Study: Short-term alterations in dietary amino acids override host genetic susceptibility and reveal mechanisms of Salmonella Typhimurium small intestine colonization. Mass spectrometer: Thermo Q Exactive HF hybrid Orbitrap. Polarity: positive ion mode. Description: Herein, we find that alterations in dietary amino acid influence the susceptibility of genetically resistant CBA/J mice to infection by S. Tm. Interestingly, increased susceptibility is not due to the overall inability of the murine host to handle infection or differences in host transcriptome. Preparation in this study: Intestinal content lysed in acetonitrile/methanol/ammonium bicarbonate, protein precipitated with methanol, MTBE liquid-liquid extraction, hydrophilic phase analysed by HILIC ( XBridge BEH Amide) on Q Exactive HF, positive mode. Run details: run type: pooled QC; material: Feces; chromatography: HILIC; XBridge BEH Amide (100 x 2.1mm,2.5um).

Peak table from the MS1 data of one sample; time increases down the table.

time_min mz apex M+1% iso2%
8.23 85.0288 9.8e5 - -
8.23 357.1391 7.9e5 - -
8.23 709.3514 7.8e5 37 -
8.23 501.1941 5.7e5 - -
8.23 345.1770 5.6e5 - -
8.23 678.3821 5.5e5 42 -
8.23 642.3515 5.1e5 63 -
8.23 735.2528 4.8e5 - -
8.23 456.2079 4.8e5 - -
8.23 465.2080 4.7e5 - -
8.23 81.0340 4.1e5 - -
8.23 716.3204 3.6e5 - -
8.23 505.3114 3.0e5 55 -
8.25 536.2187 1.8e6 23 -
8.25 288.2280 1.8e6 16 -
8.25 144.6179 1.4e6 - -
8.25 310.0955 1.3e6 9 -
8.25 179.1028 7.8e5 - -
8.25 308.0910 6.8e5 - -
8.25 663.8639 5.3e5 70 -
8.25 721.2374 4.8e5 - -
8.25 365.1742 4.5e5 - -
8.25 109.0284 4.4e5 - -
8.25 263.1240 4.0e5 - -
8.25 460.3130 3.9e5 30 -
8.25 431.2036 3.0e5 - -
8.25 535.2723 3.0e5 - -
8.28 216.0633 2.5e6 6 -
8.28 532.2883 2.3e6 29 -
8.28 85.0289 1.9e6 - -
8.28 144.0656 1.9e6 7 -
8.28 145.0496 1.9e6 7 -
8.28 545.3044 1.6e6 28 -
8.28 522.2031 1.6e6 23 -
8.28 97.0286 1.3e6 - -
8.28 127.0390 1.0e6 - -
8.28 202.0686 9.5e5 - -
8.28 238.1551 7.2e5 - -
8.28 389.2504 6.8e5 - -
8.28 302.1711 6.0e5 - -
8.28 446.2974 5.8e5 - -
8.28 488.3075 5.6e5 21 -
8.28 301.1507 4.9e5 - -
8.28 163.0602 4.4e5 - -
8.28 686.2628 3.9e5 41 -
8.28 442.2772 3.4e5 - -
8.28 425.7665 3.4e5 - -
8.28 415.1820 3.3e5 - -
8.28 441.1551 2.8e5 - -
8.28 664.3321 2.8e5 - -
8.30 317.2184 2.7e6 13 -
8.30 345.2244 2.1e6 15 -
8.30 414.2710 7.9e5 17 -
8.30 516.3144 7.1e5 - -
8.30 375.1892 5.8e5 17 -
8.30 501.3145 5.0e5 - -
8.30 416.2869 4.7e5 - -
8.30 545.3291 4.0e5 - -
8.30 617.3620 4.0e5 - -
8.30 434.2397 3.8e5 - -
8.30 540.3142 3.5e5 - -
8.30 731.3202 3.0e5 - -
8.30 458.2972 2.8e5 - -
8.30 714.4243 2.8e5 - -
8.32 219.1340 1.4e6 - -
8.32 177.0871 1.4e6 - -
8.32 304.1003 8.5e5 9 -
8.32 908.4468 7.0e5 50 14
8.32 445.7820 6.0e5 47 -
8.32 110.0712 4.9e5 - -
8.32 373.2557 4.0e5 - -
8.32 585.3360 3.2e5 51 -
8.32 292.0848 3.1e5 - -
8.34 732.3377 1.9e6 83 -
8.34 205.0820 1.8e6 - -
8.34 155.0927 1.6e6 - -
8.34 347.1559 1.0e6 12 -
8.34 453.2456 8.2e5 22 -
8.34 251.0696 7.7e5 - -
8.34 383.2036 6.8e5 16 -
8.34 388.1821 6.7e5 - -
8.34 474.2918 6.2e5 - -
8.34 541.1554 5.4e5 - -
8.34 371.2400 5.4e5 16 -
8.34 410.1653 4.6e5 - -
8.34 454.2746 4.0e5 39 -
8.34 471.2198 3.1e5 - -
8.37 231.0976 2.2e6 9 -
8.37 131.1292 2.0e6 - -
8.37 249.1081 1.6e6 - -
8.37 340.1978 1.5e6 14 -
8.37 708.8779 8.7e5 81 -
8.37 137.6100 6.6e5 - -
8.37 531.3502 3.6e5 28 -
8.39 277.1029 2.0e6 10 -
8.39 187.1441 1.8e6 - -
8.39 354.2134 1.1e6 16 -
8.39 564.3326 4.2e5 88 -
8.39 259.0925 3.7e5 - -
8.39 342.1393 3.5e5 - -
8.39 314.6741 3.5e5 - -
8.39 351.2023 3.2e5 - -
8.41 243.1703 1.8e6 - -
8.41 365.1054 1.6e6 15 -
8.41 325.1128 1.0e6 19 -
8.41 403.1938 9.1e5 - -
8.41 397.2194 7.1e5 - -
8.41 707.2216 7.0e5 - -
8.41 515.3300 5.9e5 - -
8.41 365.2394 5.8e5 - -
8.41 428.2174 5.0e5 38 -
8.41 258.1688 4.1e5 - -
8.41 925.8135 3.2e5 - -
8.41 461.2352 3.1e5 - -
8.43 152.1243 1.8e6 10 -
8.43 558.3610 8.5e5 28 -
8.43 310.0959 8.2e5 - -
8.43 317.1455 7.7e5 - -
8.43 400.7713 5.9e5 - -
8.43 230.1135 5.3e5 - -
8.43 318.1296 5.1e5 - -
8.43 473.3083 4.9e5 - -
8.43 403.2299 4.7e5 - -
8.43 434.1881 4.7e5 - -
8.43 474.2671 2.9e5 - -
8.43 348.0702 2.9e5 - -
8.46 331.2338 2.6e6 13 -
8.46 374.1654 1.9e6 12 19
8.46 361.2444 1.7e6 19 -
8.46 374.2395 1.6e6 - -
8.46 379.1202 1.1e6 17 -
8.46 560.8636 1.0e6 44 -
8.46 187.0714 9.0e5 - -
8.46 151.6186 8.4e5 - -
8.46 428.2867 7.8e5 26 -
8.46 721.2371 7.0e5 34 -
8.46 195.0864 6.9e5 - -
8.46 186.0874 6.6e5 - -
8.46 357.1391 5.4e5 - -
8.46 589.3556 5.0e5 - -
8.46 480.2814 4.5e5 79 -
8.46 405.1614 3.9e5 - -
8.46 333.1399 3.9e5 - -
8.46 187.1191 3.6e5 - -
8.46 898.7982 3.1e5 - -
8.48 74.0236 1.9e6 - -
8.48 987.4832 1.9e6 110 -
8.48 246.0973 1.2e6 11 -
8.48 348.1401 1.2e6 - -
8.48 287.1349 1.2e6 - -
8.48 641.3674 8.8e5 57 -
8.48 329.1566 8.8e5 - -
8.48 363.1873 8.0e5 - -
8.48 715.4088 7.2e5 47 -
8.48 319.1612 6.2e5 - -
8.48 238.0380 5.7e5 - -
8.48 735.2526 5.4e5 - -
8.48 278.1345 5.4e5 - -
8.48 184.1082 5.2e5 - -
8.48 373.1716 4.5e5 - -
8.48 427.9140 3.7e5 - -
8.48 216.0867 3.1e5 - -
8.48 692.8946 3.0e5 - -
8.48 291.0685 2.9e5 - -
8.49 345.2495 2.3e6 15 -
8.49 317.2183 2.1e6 - -
8.49 417.2457 1.6e6 18 -
8.49 322.1609 4.9e5 - -
8.49 575.2808 4.3e5 75 -
8.49 351.1583 4.2e5 - -
8.49 332.1451 3.7e5 - -
8.49 282.0998 3.1e5 - -
8.49 288.6663 3.0e5 - -
8.52 630.3818 5.3e5 - -
8.52 312.1665 4.6e5 - -
8.52 198.0876 4.0e5 - -
8.52 446.2973 3.8e5 - -
8.52 488.2827 3.6e5 - -
8.52 399.1875 3.4e5 - -
8.52 398.2032 3.3e5 - -
8.52 548.2830 3.3e5 - -
8.52 223.1443 3.0e5 - -
8.52 469.2404 2.9e5 - -
8.52 389.2507 2.8e5 - -
8.54 343.1724 9.3e5 17 -
8.54 571.3202 6.4e5 29 22
8.54 343.2339 5.2e5 20 -
8.54 520.8395 4.1e5 60 -
8.54 287.1171 3.9e5 - -
8.54 446.1516 3.8e5 - -
8.54 305.1455 3.8e5 - -
8.56 288.2281 2.4e6 15 -
8.56 439.2243 2.3e6 49 -
8.56 384.1876 1.5e6 20 -
8.56 306.1592 1.1e6 - -
8.56 462.2195 9.5e5 22 -
8.56 163.0714 9.1e5 - -
8.56 278.1532 8.4e5 23 -
8.56 475.2409 8.2e5 19 -
8.56 517.3117 5.9e5 63 -
8.56 319.1501 5.9e5 - -
8.56 145.1195 5.0e5 - -
8.56 383.2037 4.6e5 - -
8.56 441.2088 4.0e5 - -
8.56 458.2972 4.0e5 30 -
8.56 455.2249 3.3e5 - -
8.56 490.2874 3.3e5 - -
8.56 464.2485 3.3e5 - -
8.56 358.1832 3.2e5 - -
8.56 394.1908 3.1e5 - -
8.58 207.0977 2.0e6 - -
8.58 877.4411 1.4e6 42 17
8.58 401.7371 8.7e5 - -
8.58 802.4671 7.7e5 35 -
8.58 585.3301 6.7e5 75 -
8.58 346.1720 6.5e5 - -
8.58 331.1611 5.6e5 19 -
8.58 471.2927 3.7e5 - -
8.58 428.2617 2.9e5 - -
8.61 206.1521 2.1e6 27 -
8.61 174.0762 1.9e6 - -
8.61 797.6874 1.6e6 138 -
8.61 408.2242 1.5e6 22 -
8.61 347.2289 1.3e6 - -
8.61 473.2830 1.2e6 - -
8.61 389.2393 1.2e6 17 -
8.61 216.1470 7.1e5 22 -
8.61 255.1339 5.6e5 - -
8.61 446.2595 5.1e5 - -
8.61 854.4039 4.3e5 50 -
8.61 729.8829 3.7e5 58 -
8.61 513.2945 3.3e5 22 -
8.63 234.1082 2.4e6 - -
8.63 103.1231 1.4e6 - -
8.63 248.1242 1.1e6 - -
8.63 235.0926 9.9e5 - -
8.63 190.0824 8.4e5 - -
8.63 170.0925 7.9e5 - -
8.63 617.3620 5.9e5 - -
8.63 334.1244 5.9e5 - -
8.63 203.1392 5.8e5 - -
8.63 488.3079 3.8e5 - -
8.63 451.2297 3.8e5 - -
8.63 240.0979 3.7e5 - -
8.63 216.0981 3.4e5 - -
8.63 343.1612 3.0e5 - -
8.65 388.2554 1.5e6 - -
8.65 332.1563 1.3e6 13 -
8.65 375.2343 1.0e6 14 -
8.65 259.1289 8.6e5 - -
8.65 372.1877 7.2e5 16 -
8.65 204.0981 5.8e5 - -
8.65 599.2908 5.3e5 58 -
8.65 174.1603 4.9e5 - -
8.65 239.1502 4.3e5 - -
8.65 591.2737 4.0e5 - -
8.65 301.1507 3.7e5 - -
8.65 349.1903 3.1e5 - -
8.65 893.9525 3.0e5 - -
8.67 374.2388 2.6e6 - -
8.67 394.7426 1.5e6 46 -
8.67 262.1034 1.4e6 12 -
8.67 402.2709 1.1e6 16 -
8.67 319.1403 8.4e5 - -
8.67 402.2468 7.7e5 - -
8.67 460.2765 7.2e5 19 -
8.67 592.3126 6.9e5 32 -
8.67 358.1721 6.4e5 - -
8.67 259.0861 3.5e5 - -
8.70 416.2617 2.6e6 19 -
8.70 185.1286 8.4e5 24 -
8.70 369.2496 7.3e5 24 -
8.70 349.1605 3.3e5 - -
8.72 317.2184 2.6e6 14 -
8.72 426.2095 1.5e6 19 -
8.72 356.1928 1.1e6 17 -
8.72 189.1347 9.1e5 - -
8.72 345.2246 7.1e5 - -
8.72 287.1351 5.6e5 - -
8.72 269.1133 5.1e5 - -
8.72 126.0914 5.0e5 - -
8.72 581.3298 3.3e5 - -
8.72 572.3428 2.9e5 80 -
8.72 404.2505 2.8e5 - -
8.74 161.1286 1.9e6 8 -
8.74 331.2088 6.8e5 - -
8.74 188.1395 5.5e5 - -
8.74 265.1296 4.8e5 - -
8.74 409.2447 4.5e5 - -
8.74 423.2237 4.4e5 - -
8.74 253.0932 3.6e5 - -
8.74 417.2457 3.6e5 - -
8.74 788.3418 3.6e5 - -
8.74 84.0812 3.2e5 - -
8.74 143.1180 3.1e5 - -
8.76 351.1762 1.3e6 20 -
8.76 278.1533 1.1e6 19 -
8.76 530.3047 8.9e5 - -
8.76 553.1989 8.0e5 - -
8.76 299.0851 6.0e5 - -
8.76 306.1296 5.7e5 - -
8.76 130.0864 4.6e5 - -
8.76 445.2767 3.9e5 - -
8.76 625.8223 3.8e5 57 -
8.76 499.2988 3.1e5 - -
8.76 341.1821 2.9e5 - -
8.79 276.1191 2.7e6 18 -
8.79 304.1504 2.4e6 10 -
8.79 328.1060 1.9e6 12 3
8.79 337.1440 9.1e5 15 -
8.79 163.0714 8.1e5 - -
8.79 235.0926 7.0e5 - -
8.79 309.1293 5.2e5 - -
8.79 315.1661 5.1e5 - -
8.79 217.0821 4.1e5 - -
8.79 873.4136 4.0e5 161 -
8.79 566.2576 3.3e5 60 -
8.79 484.2516 3.2e5 - -
8.79 223.1667 3.0e5 - -
8.79 375.1992 2.8e5 - -
8.81 205.0821 2.2e6 7 -
8.81 310.1760 1.5e6 - -
8.81 204.0980 1.4e6 - -
8.81 326.1822 9.0e5 - -
8.81 365.1818 8.8e5 18 -
8.81 187.0714 3.1e5 - -
8.83 272.1353 1.9e6 10 -
8.83 347.2289 1.3e6 17 -
8.83 304.1615 9.3e5 - -
8.83 331.2339 8.1e5 13 -
8.83 564.3138 7.4e5 33 -
8.83 527.7530 6.9e5 48 -
8.83 571.3451 6.3e5 - -
8.83 347.1925 4.3e5 - -
8.83 320.1453 4.1e5 - -
8.83 312.1665 3.5e5 - -
8.83 895.9495 2.9e5 77 -
8.85 234.1085 1.6e6 - -
8.85 415.1938 1.3e6 16 -
8.85 249.1082 1.1e6 - -
8.85 221.0771 3.3e5 - -
8.85 414.2712 3.0e5 - -
8.85 365.1050 2.8e5 - -
8.87 442.1921 1.1e6 25 -
8.87 556.2363 9.1e5 26 -
8.87 347.1561 8.4e5 - -
8.87 258.1087 6.8e5 - -
8.87 257.1245 4.8e5 - -
8.87 293.1343 4.0e5 - -
8.87 490.2871 2.9e5 - -
8.89 317.2184 2.7e6 14 -
8.89 434.2247 1.6e6 21 -
8.89 259.1402 1.4e6 - -
8.89 418.2655 1.2e6 - -
8.89 389.2393 8.1e5 17 -
8.89 383.2036 6.9e5 - -
8.89 472.2895 6.5e5 18 -
8.89 457.2406 5.9e5 20 -
8.89 373.2446 5.8e5 - -
8.89 871.9463 5.0e5 83 -
8.89 444.2589 4.9e5 45 -
8.89 264.1192 3.7e5 - -
8.89 438.2347 3.3e5 - -
8.89 712.8780 3.3e5 - -
8.89 513.7775 3.2e5 - -
8.89 286.6690 3.0e5 - -
8.92 527.1584 1.9e6 21 5
8.92 325.1129 1.1e6 19 -
8.92 343.1235 6.8e5 - -
8.92 305.1456 6.8e5 - -
8.92 505.1763 6.4e5 21 -
8.92 189.1707 6.3e5 - -
8.92 406.1457 6.1e5 - -
8.92 349.1902 5.0e5 - -
8.92 127.0390 3.9e5 - -
8.92 85.0289 3.4e5 - -
8.92 97.0286 3.3e5 - -
8.92 145.0496 3.1e5 - -
8.92 248.0878 3.0e5 - -
8.92 242.1135 2.9e5 - -
8.94 531.3136 2.4e6 28 -
8.94 303.2027 1.7e6 12 -
8.94 663.3112 1.6e6 77 -
8.94 72.0808 9.7e5 - -
8.94 425.2394 5.9e5 32 -
8.94 417.2708 5.2e5 - -
8.94 319.1248 5.2e5 - -
8.94 89.1077 4.1e5 - -
8.94 408.2092 3.6e5 - -
8.94 816.4580 3.1e5 - -
8.94 518.2811 2.9e5 - -
8.96 161.1286 2.5e6 8 -
8.96 375.2347 2.3e6 15 -
8.96 476.2715 1.5e6 23 -
8.96 389.6900 7.6e5 41 -
8.96 531.2888 5.0e5 - -
8.96 445.2760 4.3e5 - -
8.96 144.1020 4.2e5 - -
8.96 202.0711 4.1e5 - -
8.96 389.1665 3.9e5 - -
